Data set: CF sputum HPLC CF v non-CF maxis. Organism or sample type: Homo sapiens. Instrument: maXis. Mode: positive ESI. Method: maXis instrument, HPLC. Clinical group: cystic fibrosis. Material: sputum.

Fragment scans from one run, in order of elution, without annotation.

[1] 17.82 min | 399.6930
106.0505 22
120.0801 18
127.0860 17
142.0862 22
169.0939 16
187.1076 100
188.0722 39
188.1083 20
219.1031 15
386.1604 30

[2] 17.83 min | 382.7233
127.0857 12
142.0869 20
169.0962 10
170.0811 7
183.1507 13
187.1083 100
188.1112 13
211.1439 35
215.1031 11
310.2132 13

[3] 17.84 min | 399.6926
106.0509 19
110.0707 21
120.0830 17
142.0855 19
187.1082 100
188.0698 18
207.1126 38
208.1160 17
278.1187 17
333.1581 17

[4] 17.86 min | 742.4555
211.1446 51
310.2128 100
311.2162 19
312.1557 39
423.2961 36
425.2397 72
524.3073 84
525.3120 27
528.3395 84
529.3417 25

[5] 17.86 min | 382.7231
127.0860 7
142.0872 14
143.0889 6
169.0980 7
183.1481 9
187.1079 100
188.1093 9
209.0875 11
211.1440 19
310.2130 10

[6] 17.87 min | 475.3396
101.1052 66
107.9666 66
137.0614 75
207.0742 75
229.1590 100
246.1853 72
275.0933 100
290.1683 69
297.1945 75
329.1585 66

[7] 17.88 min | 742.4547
211.1433 56
310.2121 100
312.1563 42
423.2981 25
425.2396 83
524.3083 92
525.3106 31
528.3388 83
529.3402 28
637.3898 22

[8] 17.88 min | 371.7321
106.0499 30
142.0869 20
183.1486 80
184.1529 14
187.1078 100
211.1443 100
212.1473 16
215.1015 13
310.2127 38
312.1557 43

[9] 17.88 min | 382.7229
127.0848 18
142.0882 20
170.0809 11
187.1083 100
188.1086 13
211.1464 18
213.1579 10
215.1034 11
310.2101 13
350.2081 21

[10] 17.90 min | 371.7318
106.0512 21
183.1488 43
184.1520 10
185.1629 12
187.1076 50
211.1436 100
215.1029 17
219.1336 14
310.2128 45
312.1535 37

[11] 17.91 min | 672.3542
147.0747 14
183.1481 49
211.1424 80
240.0975 25
258.1090 57
318.1793 20
337.1501 24
338.1467 14
415.2346 100
416.2340 25

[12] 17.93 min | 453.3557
100.1140 29
128.0728 23
182.1525 52
209.1666 73
210.1490 100
226.1929 31
228.1590 23
326.2810 35
336.2263 63
435.3327 55

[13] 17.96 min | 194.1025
118.9672 17
151.0546 29
152.0629 78
165.0701 100
166.0797 37
167.0796 34
169.0642 20
178.0656 24
179.0733 50
180.0705 23

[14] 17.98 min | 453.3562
100.1122 59
182.1561 26
209.1649 72
210.1498 100
211.1550 17
226.1925 38
326.2806 40
336.2253 50
435.3356 72
436.3330 27

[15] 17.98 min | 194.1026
121.0952 16
141.0701 21
151.0542 27
152.0625 100
165.0692 74
166.0734 31
167.0854 33
178.0653 55
179.0717 85
192.0812 19

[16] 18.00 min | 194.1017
122.9620 18
128.0623 16
128.9322 16
151.0768 20
152.0625 100
165.0706 91
166.0756 25
169.0663 28
178.0685 31
179.0734 22

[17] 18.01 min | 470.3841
100.1112 20
209.1652 28
210.1513 32
226.1939 17
228.1639 16
326.2795 17
336.2269 16
435.3331 64
453.3435 100
454.3474 41

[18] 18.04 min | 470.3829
170.0559 10
209.1661 28
210.1509 47
226.1934 19
326.2835 28
336.2270 22
435.3322 41
436.3406 20
453.3430 100
454.3458 35

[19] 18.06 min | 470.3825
100.1109 19
210.1529 43
226.1888 14
228.1658 14
326.2820 24
336.2282 23
435.3333 65
436.3358 25
453.3455 100
454.3475 38

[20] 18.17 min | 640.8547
136.0763 14
138.0570 9
169.0953 8
173.1315 8
215.1388 8
226.1174 12
263.1404 100
264.1517 14
348.1411 9
454.2466 10

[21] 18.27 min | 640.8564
219.1399 8
252.1670 6
262.1262 6
263.1401 100
264.1423 23
323.1721 6
454.3044 6
454.7430 6
519.2772 6
585.3013 8

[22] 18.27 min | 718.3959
127.0878 6
155.0849 10
263.1392 100
264.1435 17
295.1726 6
301.1562 6
318.1437 8
456.2506 5
585.3029 11
586.3204 6

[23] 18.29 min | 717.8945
132.1097 7
206.1255 7
263.1391 100
264.1445 21
318.1482 12
358.1123 8
458.2683 8
559.0212 7
585.2960 9
586.3156 12

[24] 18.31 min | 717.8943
155.0818 12
263.1387 100
264.1380 23
264.1707 9
265.1384 12
318.1429 13
323.1768 14
451.2433 9
585.2956 19
586.3028 14

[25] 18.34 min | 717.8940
217.1390 4
218.8701 5
263.1393 100
264.1425 17
265.1463 7
318.1418 10
476.2138 5
485.1712 5
585.3060 8
586.3021 6

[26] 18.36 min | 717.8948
166.0876 7
223.0457 5
226.1175 6
263.1389 100
264.1414 20
318.1415 7
568.2842 5
582.9152 5
585.3009 14
588.3133 5

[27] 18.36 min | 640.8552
167.0952 8
217.1387 7
233.1307 8
263.1402 100
264.1436 21
265.1410 12
286.1835 6
323.1732 9
585.3035 8
625.3220 8

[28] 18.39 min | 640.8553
218.1325 10
226.1206 20
263.1407 100
264.1412 29
295.1725 16
353.1710 9
373.1891 9
397.2184 16
488.2544 12
625.3386 11

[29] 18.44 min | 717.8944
213.0851 8
218.9142 7
263.1390 100
264.1430 18
279.1299 9
318.1530 10
325.1491 8
474.7485 9
551.1661 8
585.3012 13

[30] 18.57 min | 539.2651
120.0822 6
249.1280 13
259.1185 7
263.1390 100
264.1400 20
265.1421 13
356.1555 7
376.1619 8
450.6773 6
522.2347 6

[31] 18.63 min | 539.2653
120.0798 16
186.0919 9
211.1434 11
231.1160 9
234.1092 9
249.1216 29
250.1285 11
253.1845 14
263.1399 100
264.1385 11

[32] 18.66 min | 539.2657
120.0797 13
166.0862 8
217.1306 12
245.1321 11
249.1221 40
259.1053 8
263.1386 100
264.1419 14
277.1216 16
316.8143 9

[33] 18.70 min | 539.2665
120.0831 23
217.1319 9
225.1439 8
231.1147 17
245.1338 11
249.1248 35
250.1283 8
263.1395 100
264.1418 33
277.1268 11

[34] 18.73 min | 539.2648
120.0805 17
136.0878 5
186.0912 6
204.1020 12
213.0908 6
231.1181 9
249.1251 36
263.1397 100
264.1407 23
377.6881 7

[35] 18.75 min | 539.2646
120.0810 10
121.0886 12
217.1306 7
231.1122 9
249.1241 27
250.1229 12
263.1397 100
264.1410 14
265.1476 6
277.1212 7

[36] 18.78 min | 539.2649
120.0796 20
121.0842 10
186.0966 8
217.1326 8
231.1142 9
249.1229 38
250.1219 15
263.1393 100
264.1414 15
265.1395 8

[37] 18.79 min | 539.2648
120.0809 22
217.1310 6
231.1100 22
249.1234 38
250.1286 12
259.1085 8
263.1398 100
264.1440 36
277.1249 6
410.2083 5

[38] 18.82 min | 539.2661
102.0529 10
120.0806 15
166.0856 9
231.1109 8
249.1252 37
250.1287 6
259.1057 9
263.1397 100
264.1432 16
265.1419 9

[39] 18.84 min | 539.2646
120.0835 18
121.0865 10
166.0866 5
186.0939 7
204.1083 8
231.1118 12
249.1236 21
250.1272 7
263.1399 100
264.1411 25

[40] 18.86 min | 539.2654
120.0810 7
166.0867 6
217.1354 6
249.1236 21
250.1271 8
263.1392 100
264.1420 19
265.1418 6
277.1174 10
451.4925 7

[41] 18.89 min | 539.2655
120.0809 15
136.0739 8
166.0882 11
186.0918 9
217.1380 10
231.1141 7
249.1239 52
250.1231 8
263.1390 100
264.1423 21

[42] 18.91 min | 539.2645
118.0840 7
120.0815 33
166.0894 8
170.0479 7
231.1145 26
249.1254 26
263.1397 100
264.1441 25
277.1196 8
332.1371 7

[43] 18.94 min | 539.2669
120.0797 12
135.0161 5
194.1009 5
231.1101 7
249.1253 33
259.1040 6
262.8087 5
263.1384 100
264.1426 12
265.1446 6

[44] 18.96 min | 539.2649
120.0827 17
166.0895 15
231.1117 10
249.1238 62
263.1382 100
264.1397 24
277.1192 14
353.1705 9
411.2042 12
477.2421 10

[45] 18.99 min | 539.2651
120.0814 21
150.0204 11
186.1217 10
245.1352 11
247.1084 12
249.1228 31
263.1390 100
264.1427 25
265.1473 15
429.6607 10

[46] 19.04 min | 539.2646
116.0728 9
129.1051 9
157.1379 10
166.0901 16
217.1351 13
219.1407 9
263.1420 100
264.1419 22
314.1870 14
406.1635 9

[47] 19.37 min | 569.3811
201.1266 27
202.1308 9
229.1160 16
229.1548 100
230.1630 34
242.1487 29
342.2030 30
359.2292 11
407.2342 12
470.2628 20

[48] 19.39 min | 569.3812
129.1009 8
201.1231 32
229.1208 29
229.1541 100
230.1572 16
242.1515 12
342.2047 12
355.2309 7
383.2412 7
440.3277 16

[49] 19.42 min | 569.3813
201.1222 29
229.1183 32
229.1546 100
230.1555 26
242.1494 14
328.2220 12
343.2072 12
440.3253 13
456.3194 15
470.2539 15

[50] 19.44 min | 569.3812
129.0677 7
201.1236 21
229.1188 44
229.1544 100
230.1555 16
327.2293 10
456.3116 8
470.2768 12
555.3423 12
555.3835 9

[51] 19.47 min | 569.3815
144.9312 9
201.1239 22
229.1190 32
229.1547 100
230.1569 18
251.1828 10
335.1260 9
425.7220 10
456.3139 14
470.2526 14

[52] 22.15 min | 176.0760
58.8956 6
76.0886 4
103.0557 20
104.0579 6
105.0348 5
117.0623 5
128.0519 11
130.0656 100
146.0631 5
157.0930 5

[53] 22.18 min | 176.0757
102.0468 5
103.0535 18
104.0556 6
105.0530 5
117.0552 11
128.0478 9
130.0659 100
130.1517 5
131.0683 8
140.9593 5

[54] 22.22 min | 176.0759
91.0511 6
103.0537 32
104.0497 6
117.0589 11
128.0505 20
130.0657 100
131.0694 22
140.9876 7
146.0576 14
152.9739 6

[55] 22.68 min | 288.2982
48.0153 5
88.0754 12
105.0714 5
106.0253 7
106.0871 100
107.0963 6
150.9783 7
215.2496 6
231.0770 6
238.0496 6

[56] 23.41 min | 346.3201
91.0547 27
139.0445 6
209.0816 7
242.2564 7
242.9734 7
254.2457 100
255.2498 14
256.2601 8
299.9081 6
316.9911 8

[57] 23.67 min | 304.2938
118.0602 10
118.0863 48
119.0927 9
122.0823 18
153.0083 9
168.9406 8
254.8001 9
256.2633 100
257.2635 20
286.2761 11

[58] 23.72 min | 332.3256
102.0930 15
105.0327 7
107.0945 8
193.9263 7
213.9447 7
270.2798 100
271.2831 15
272.2842 11
296.2764 8
314.3032 17

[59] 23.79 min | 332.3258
102.0907 22
132.1050 7
135.1200 7
150.1143 11
171.0085 7
270.2799 100
271.2825 19
272.3171 7
292.2793 7
314.3030 9

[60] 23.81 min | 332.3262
102.0906 23
103.0963 4
132.1006 6
136.0785 4
226.2531 5
244.2580 8
245.2720 6
270.2797 100
271.2837 19
314.3016 7

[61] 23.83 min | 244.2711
115.0511 12
115.9656 22
122.8473 10
131.0151 10
135.9719 10
138.1201 10
146.0991 12
178.9822 11
210.1034 10
226.2533 100

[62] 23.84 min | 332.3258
102.0914 25
105.0694 5
132.1042 6
146.1175 7
150.1124 4
270.2796 100
271.2820 33
272.2844 7
314.3059 8

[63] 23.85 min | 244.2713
96.0425 9
113.0617 11
121.1061 8
132.9725 9
140.9971 8
216.1402 8
224.7413 10
226.2539 100
227.2545 28
242.2891 8

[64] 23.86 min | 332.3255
102.0919 22
132.0998 6
226.2538 8
244.2657 5
270.2801 100
271.2817 31
314.3060 11
315.3052 4

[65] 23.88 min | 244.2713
91.0569 7
103.0152 9
103.0576 8
128.9367 7
134.1075 9
154.8287 9
165.0123 9
226.2525 100
227.2569 21

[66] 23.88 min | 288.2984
100.0802 20
102.0924 54
106.0871 86
118.0871 14
222.1114 18
226.2550 28
244.2634 28
268.2652 35
270.2792 100
271.2812 33

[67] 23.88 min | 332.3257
102.0919 18
132.1014 6
226.2519 6
244.2659 6
270.2802 100
271.2836 26
314.3052 8

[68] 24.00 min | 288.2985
102.0910 29
106.0855 100
226.2547 85
227.2567 34
244.2625 32
268.2602 55
269.2597 34
270.2739 47
271.2843 29
286.2735 70

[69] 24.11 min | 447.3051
155.0663 86
216.9828 95
223.1496 91
244.1401 95
253.1749 91
301.1489 100
445.2702 59

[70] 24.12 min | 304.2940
118.0865 18
122.0805 6
256.2635 100
257.2661 17

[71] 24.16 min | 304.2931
88.0739 7
93.0712 6
116.0717 18
118.0860 22
122.0859 8
137.0050 7
224.2366 12
256.2625 100
257.2647 20
286.2740 7

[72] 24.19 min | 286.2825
100.0763 52
101.0766 6
118.0851 7
150.9845 6
178.9993 9
188.9996 5
238.2567 6
242.2486 6
268.2635 100
269.2669 16

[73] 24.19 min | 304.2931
116.0702 18
118.0855 13
166.9442 6
185.9915 6
224.2362 11
239.8936 8
242.2583 6
256.2650 100
257.2650 19
286.2748 9

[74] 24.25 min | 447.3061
149.0602 73
150.0595 73
175.0701 73
205.1220 73
262.1582 100
285.0882 73
298.9898 92
317.1401 77
327.2871 81
396.8578 77

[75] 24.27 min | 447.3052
97.1035 84
145.0917 80
179.1017 88
230.0930 92
242.8497 96
261.1384 100
271.1703 80
330.3030 88
348.0782 80
355.7086 88

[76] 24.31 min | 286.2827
86.0602 9
99.9550 8
100.0765 46
106.0872 14
118.0850 15
193.1189 8
226.2557 15
268.2639 100
269.2659 22
270.2784 8

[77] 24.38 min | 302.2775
98.0638 17
102.0541 28
106.0867 14
116.0722 100
117.0721 15
154.1582 13
224.2339 25
241.2213 15
256.2626 28
284.2550 12

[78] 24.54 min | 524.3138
98.9868 12
125.1030 11
137.1358 10
155.0112 48
173.0207 22
211.0988 10
339.2881 100
340.2896 12
352.2831 15
353.2873 15

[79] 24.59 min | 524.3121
98.9844 22
121.1083 11
129.1309 11
155.0100 17
173.0193 28
208.0624 11
265.2505 11
339.2886 100
340.2934 25
352.2786 14

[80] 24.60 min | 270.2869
60.0594 88
88.0739 64
102.0850 96
123.0457 84
124.9096 100
203.8852 84
213.0966 96

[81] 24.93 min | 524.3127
89.0476 10
122.1080 9
135.1178 15
155.0107 25
191.0770 10
242.0354 10
265.2553 17
339.2888 100
340.2935 18
341.3000 19

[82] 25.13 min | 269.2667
119.0842 29
127.0024 29
127.0831 37
133.0986 34
154.1614 28
158.1927 60
208.0793 28
226.2549 100
252.2707 28

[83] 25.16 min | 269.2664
87.0552 39
100.0781 36
113.0679 39
141.0185 36
156.1747 55
158.1895 100
215.8565 58
225.1704 38
226.2510 83
244.9419 38

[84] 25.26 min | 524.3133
98.9839 19
106.0518 11
135.1177 11
155.0109 16
173.0188 24
265.2528 35
339.2894 100
340.2957 33
341.3171 17
352.2801 12

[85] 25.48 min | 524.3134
95.0845 13
97.0623 15
98.9834 13
123.1185 14
135.1131 11
155.0100 12
165.1604 15
338.2992 15
339.2872 100
340.2939 30

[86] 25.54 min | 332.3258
105.0356 6
118.0871 37
122.0812 49
210.8416 6
231.8936 6
248.9566 6
284.2949 100
285.2975 28
297.3141 6
314.2977 7

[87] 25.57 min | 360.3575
102.0920 15
103.0979 8
115.0617 6
140.1085 6
146.1171 7
150.1170 16
278.8717 6
298.3105 100
299.3110 40
342.3342 10

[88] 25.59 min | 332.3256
118.0863 36
122.0809 10
269.2418 6
284.2941 100
285.2971 39
286.2981 8
314.3047 7

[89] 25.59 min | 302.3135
91.0542 69
110.1026 11
212.2359 100
213.2402 9
229.9841 8
254.2852 56
266.0284 8
266.2815 13
279.9384 8
284.2906 18

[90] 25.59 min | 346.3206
91.0556 9
95.0865 17
109.1022 13
123.1164 7
136.1127 10
137.1334 9
142.1111 8
211.2060 100
212.2131 13
254.2457 31

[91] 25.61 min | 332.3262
118.0862 16
122.0823 14
284.2948 100
285.2976 23
286.3000 5
314.3034 13

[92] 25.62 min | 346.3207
95.0844 8
109.1009 12
123.1152 7
136.1140 5
169.1598 6
211.2046 100
212.2076 17
213.2103 9
241.2315 7
255.2333 6

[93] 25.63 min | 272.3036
99.0307 8
100.0751 7
160.9915 7
174.9304 7
183.1149 8
183.1714 8
219.0314 7
230.8894 8
254.2834 100
255.2853 13

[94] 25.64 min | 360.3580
102.0906 16
146.1171 5
151.1180 4
199.0314 5
254.2836 6
272.2971 6
298.3103 100
299.3152 35
300.3099 5
342.3378 18

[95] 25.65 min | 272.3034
97.9712 9
100.1099 10
105.0795 11
111.9397 11
135.0021 9
189.0322 10
201.2111 8
254.2829 100
255.2863 17
256.2901 7

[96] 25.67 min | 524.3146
98.9837 18
106.0497 12
111.0811 9
121.1082 9
155.0114 32
177.1171 9
265.2503 13
339.2877 100
340.2907 14
352.2770 11

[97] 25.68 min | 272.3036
115.0360 9
149.9813 8
152.1438 8
156.1772 11
174.9461 9
190.9971 9
229.0021 9
254.2845 100
255.2872 38
270.2735 9

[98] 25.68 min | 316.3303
102.0911 42
105.0326 18
106.0877 97
121.1103 20
254.2876 45
270.2876 17
272.2928 26
296.2950 51
298.3161 100
299.3151 21

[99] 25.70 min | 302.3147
91.0554 44
95.0847 9
109.1016 5
212.2378 100
213.2421 9
240.2654 9
254.2834 48
255.2847 17
266.2846 14
284.2930 14

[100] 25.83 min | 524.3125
60.0685 8
100.0861 9
155.0097 28
165.1653 11
173.0216 22
247.2582 17
266.2502 12
339.2892 100
340.2912 21
352.2768 12

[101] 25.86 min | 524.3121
155.0099 35
173.0234 15
177.0905 10
245.9355 10
247.2477 10
265.2517 23
266.2585 12
339.2881 100
340.2959 14
352.2834 13

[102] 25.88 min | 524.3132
106.0482 14
121.1010 18
135.1181 18
155.0078 29
173.0203 24
265.2570 24
339.2887 100
340.2911 27
351.3716 16
352.2956 26

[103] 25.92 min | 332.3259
88.0821 4
102.0950 4
118.0867 11
122.0814 8
284.2954 100
285.2978 25
286.2964 7
314.3020 7

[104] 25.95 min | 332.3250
102.0528 7
118.0867 22
122.0807 7
245.1567 7
268.3030 7
284.2946 100
284.3446 8
285.3024 11
314.2998 9
332.3220 10

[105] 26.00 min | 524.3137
98.9847 11
106.0546 8
149.1360 10
153.1239 8
155.0110 16
173.0235 18
339.2896 100
340.2938 24
352.2795 11
398.2487 9

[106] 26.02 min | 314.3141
76.9423 7
100.0753 31
105.0326 7
106.0873 11
107.0915 6
149.0605 15
296.2951 100
297.2978 35
298.3114 10
312.3392 7

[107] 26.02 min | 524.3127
135.1190 11
155.0101 23
173.0232 13
184.0694 12
226.9490 11
265.2514 12
339.2888 100
340.2928 19
341.2989 15
352.2900 17

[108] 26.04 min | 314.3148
100.0763 36
104.0680 9
105.0326 4
106.0877 8
118.0872 9
149.0600 5
159.1202 4
235.0070 5
296.2953 100
297.2974 20

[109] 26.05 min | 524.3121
121.1034 8
155.0113 30
173.0218 18
184.0741 18
247.2445 13
260.0535 11
339.2896 100
340.2940 24
352.2903 10
353.2823 10

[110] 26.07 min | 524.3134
106.0490 15
109.1010 12
121.1016 15
155.0099 37
173.0211 36
247.2465 15
261.1138 13
266.2573 17
339.2890 100
340.2885 53

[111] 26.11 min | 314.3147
100.0754 38
101.0816 7
106.0868 11
107.0904 7
118.0904 11
149.0601 11
254.2884 9
270.9966 6
296.2958 100
297.2993 39

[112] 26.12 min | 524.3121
106.0514 14
121.0989 10
155.0106 24
156.0184 10
173.0185 15
184.0714 9
265.2559 11
339.2887 100
340.2915 32
352.2906 20

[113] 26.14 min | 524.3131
106.0484 8
121.0988 11
147.0812 8
155.0101 20
163.1481 9
173.0226 18
265.2487 8
339.2906 100
341.2961 12
352.2804 24

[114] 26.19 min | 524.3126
106.0530 8
155.0121 16
173.0201 22
186.0195 11
247.2417 14
265.2506 18
339.2876 100
340.2967 22
341.2935 13
352.2805 15

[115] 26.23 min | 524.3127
98.9820 10
109.1022 8
125.1007 8
155.0104 37
173.0220 17
247.2439 12
265.2561 8
339.2891 100
340.2860 32
352.2831 16

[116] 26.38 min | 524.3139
107.0841 11
135.1171 13
155.0133 12
173.0244 23
184.0728 11
247.2432 12
333.2393 11
339.2896 100
340.2940 41
341.3014 16

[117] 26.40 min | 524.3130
111.1174 10
149.1353 8
155.0105 33
173.0247 40
177.1663 8
282.2850 10
339.2882 100
340.2949 30
352.2819 14
387.2836 9

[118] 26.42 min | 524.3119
98.9853 12
135.1209 11
155.0106 26
173.0208 21
339.2881 100
339.3901 13
340.2918 20
340.3357 8
352.2870 10
353.2847 9
